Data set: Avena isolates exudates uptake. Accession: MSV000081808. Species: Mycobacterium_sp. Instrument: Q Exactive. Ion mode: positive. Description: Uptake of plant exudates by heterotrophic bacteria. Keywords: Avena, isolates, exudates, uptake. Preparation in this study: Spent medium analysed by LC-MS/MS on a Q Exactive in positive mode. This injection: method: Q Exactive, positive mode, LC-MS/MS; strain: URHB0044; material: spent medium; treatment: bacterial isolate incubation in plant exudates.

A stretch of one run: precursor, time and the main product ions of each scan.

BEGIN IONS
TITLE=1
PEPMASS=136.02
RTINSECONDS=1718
62.983 3
93.071 3
136.022 100
END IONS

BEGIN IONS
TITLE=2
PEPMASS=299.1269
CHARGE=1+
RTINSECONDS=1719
57.071 6
130.939 44
153.014 7
187.002 100
243.064 15
END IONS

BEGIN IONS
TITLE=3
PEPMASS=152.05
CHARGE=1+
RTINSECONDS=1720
58.066 13
59.074 17
107.087 1
129.979 1
152.048 100
END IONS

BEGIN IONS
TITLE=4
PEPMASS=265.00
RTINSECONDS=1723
223.978 42
241.988 100
256.004 30
END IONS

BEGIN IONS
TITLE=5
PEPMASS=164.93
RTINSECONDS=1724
62.983 9
119.020 33
123.081 4
124.026 5
137.030 6
142.036 86
160.046 11
164.931 100
END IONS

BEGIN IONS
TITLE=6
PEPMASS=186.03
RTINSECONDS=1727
83.087 7
88.023 50
163.019 100
181.030 93
END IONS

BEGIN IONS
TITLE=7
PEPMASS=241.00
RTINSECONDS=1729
211.883 5
213.993 100
223.978 66
232.004 71
END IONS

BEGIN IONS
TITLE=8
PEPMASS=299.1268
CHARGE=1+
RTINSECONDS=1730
57.071 4
114.911 4
130.939 45
153.015 7
187.002 100
243.064 20
243.772 4
END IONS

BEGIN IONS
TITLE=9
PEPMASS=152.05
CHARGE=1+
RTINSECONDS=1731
58.066 11
59.074 17
83.042 1
89.061 1
152.048 100
END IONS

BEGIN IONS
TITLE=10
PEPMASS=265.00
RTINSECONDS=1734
223.978 40
241.989 100
256.004 29
END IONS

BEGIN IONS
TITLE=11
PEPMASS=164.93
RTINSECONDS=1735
62.983 5
99.038 5
115.140 4
119.020 28
124.025 7
142.036 88
145.115 4
160.046 16
164.931 100
END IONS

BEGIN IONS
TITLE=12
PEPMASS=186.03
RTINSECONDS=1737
88.023 47
163.019 100
181.029 91
END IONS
